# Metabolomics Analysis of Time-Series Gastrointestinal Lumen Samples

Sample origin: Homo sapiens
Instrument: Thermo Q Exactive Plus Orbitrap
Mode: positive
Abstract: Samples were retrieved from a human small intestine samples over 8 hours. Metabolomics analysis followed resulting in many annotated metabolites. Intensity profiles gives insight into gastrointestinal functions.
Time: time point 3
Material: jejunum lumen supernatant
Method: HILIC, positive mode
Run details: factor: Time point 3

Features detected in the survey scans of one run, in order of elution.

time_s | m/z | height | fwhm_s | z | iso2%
321 | 517.3317 | 4.8e5 | 3 | 1 | -
321 | 346.2598 | 3.6e5 | 2 | - | -
321 | 114.1607 | 3.4e5 | 3 | - | -
321 | 433.3426 | 2.5e5 | 2 | - | -
321 | 114.0916 | 6.0e5 | 8 | - | -
321 | 214.1444 | 3.9e5 | 5 | - | -
321 | 529.2955 | 9.1e5 | 3 | 1 | -
321 | 105.1043 | 8.4e5 | 4 | - | -
321 | 111.0919 | 3.9e5 | 29 | - | -
321 | 512.2687 | 3.8e5 | 3 | - | -
321 | 461.3747 | 3.5e5 | 3 | - | -
321 | 391.2852 | 2.3e5 | 9 | - | -
321 | 103.8144 | 2.3e5 | 3 | - | -
322 | 142.0042 | 2.3e5 | 4 | - | -
323 | 214.0806 | 1.1e6 | 32 | - | -
323 | 60.0641 | 4.1e5 | 29 | - | -
323 | 478.2996 | 1.7e6 | 3 | 1 | -
323 | 102.1280 | 1.6e6 | 3 | - | -
323 | 74.0966 | 1.6e6 | 4 | - | -
323 | 531.3475 | 1.5e6 | 3 | 1 | -
323 | 214.0745 | 4.9e5 | 36 | - | -
323 | 536.3028 | 2.5e5 | 2 | - | -
323 | 121.9665 | 2.3e5 | 9 | - | -
324 | 514.3209 | 2.2e6 | 3 | 1 | -
324 | 496.3103 | 9.0e5 | 3 | 1 | -
324 | 302.1970 | 8.0e5 | 3 | 1 | -
324 | 214.1483 | 6.7e5 | 8 | 1 | -
324 | 559.3792 | 6.5e5 | 2 | 1 | -
324 | 611.3450 | 2.5e5 | 4 | - | -
324 | 466.3176 | 2.3e5 | 2 | - | -
324 | 494.3604 | 2.7e5 | 7 | - | -
324 | 214.1092 | 2.5e5 | 6 | - | -
325 | 481.3284 | 1.2e6 | 3 | 1 | -
325 | 472.3046 | 1.0e6 | 7 | 1 | -
325 | 509.3595 | 8.3e5 | 3 | 1 | -
325 | 464.3018 | 4.5e5 | 3 | 1 | -
325 | 553.3860 | 2.7e5 | 3 | - | -
326 | 568.3413 | 2.0e6 | 2 | 1 | -
326 | 525.3547 | 4.7e5 | 2 | 1 | -
326 | 304.1585 | 3.7e5 | 3 | - | -
326 | 163.1234 | 3.2e5 | 4 | - | -
326 | 92.0371 | 2.4e5 | 8 | - | -
326 | 233.1503 | 2.3e5 | 2 | - | -
326 | 506.3485 | 2.3e6 | 3 | 1 | -
326 | 551.4071 | 1.9e6 | 3 | 1 | 5
326 | 313.1554 | 1.1e6 | 5 | 1 | -
326 | 488.3382 | 3.7e5 | 3 | 1 | -
326 | 564.4024 | 3.1e5 | 2 | 1 | -
326 | 528.3314 | 2.7e5 | 2 | 1 | -
326 | 550.3862 | 2.4e5 | 3 | - | -
327 | 402.2861 | 8.2e5 | 2 | 1 | -
327 | 272.1862 | 5.4e5 | 3 | 1 | -
327 | 60.4809 | 4.6e5 | 2 | - | -
327 | 548.3734 | 4.5e5 | 2 | 1 | -
327 | 566.3231 | 2.8e5 | 2 | - | -
327 | 219.0843 | 2.4e5 | 4 | - | -
327 | 74.0966 | 1.5e6 | 6 | 1 | -
327 | 102.1280 | 1.5e6 | 5 | - | -
327 | 525.3088 | 2.3e5 | 3 | 1 | -
328 | 528.3001 | 1.3e6 | 5 | 1 | -
328 | 118.0865 | 4.8e5 | 29 | - | -
328 | 588.3769 | 2.9e5 | 2 | - | -
328 | 72.0809 | 7.9e5 | 2 | - | -
328 | 480.3460 | 5.6e5 | 2 | 1 | -
328 | 246.1706 | 5.2e5 | 6 | 1 | -
328 | 130.5866 | 3.8e5 | 2 | - | -
328 | 259.1481 | 3.1e5 | 23 | - | -
329 | 77.0388 | 1.7e6 | 11 | - | -
329 | 580.4098 | 2.8e5 | 2 | - | -
330 | 578.3942 | 4.1e5 | 2 | - | -
330 | 320.1612 | 2.6e5 | 2 | - | -
330 | 214.0711 | 2.5e5 | 7 | - | -
330 | 195.1579 | 2.4e5 | 15 | - | -
330 | 130.0827 | 6.3e5 | 2 | - | -
330 | 130.0857 | 3.9e5 | 2 | - | -
331 | 125.0001 | 1.1e6 | 2 | - | -
331 | 508.3410 | 6.6e5 | 2 | 1 | -
331 | 86.0966 | 5.0e5 | 3 | - | -
331 | 554.3940 | 4.3e5 | 2 | - | -
331 | 478.3289 | 3.3e5 | 2 | - | -
331 | 124.0827 | 2.1e6 | 2 | - | -
331 | 124.0858 | 1.4e6 | 2 | - | -
331 | 545.3637 | 1.3e6 | 2 | - | -
331 | 98.9844 | 7.2e5 | 2 | - | -
331 | 550.3879 | 6.4e5 | 2 | - | -
331 | 66.1484 | 6.1e5 | 4 | - | -
331 | 124.3336 | 5.2e5 | 2 | - | -
331 | 332.2440 | 3.0e5 | 2 | - | -
331 | 124.3364 | 3.0e5 | 2 | - | -
331 | 66.1495 | 2.6e5 | 5 | - | -
332 | 145.1015 | 4.3e5 | 2 | - | -
332 | 129.0702 | 3.2e5 | 2 | - | -
332 | 129.3304 | 2.0e6 | 3 | - | -
332 | 116.0686 | 1.5e6 | 3 | - | -
332 | 91.0544 | 1.3e6 | 3 | - | -
332 | 129.3335 | 1.3e6 | 3 | - | -
332 | 126.0223 | 1.1e6 | 3 | - | -
332 | 116.0713 | 9.6e5 | 3 | - | -
332 | 120.5712 | 8.0e5 | 3 | - | -
332 | 773.3042 | 6.5e5 | 4 | - | -
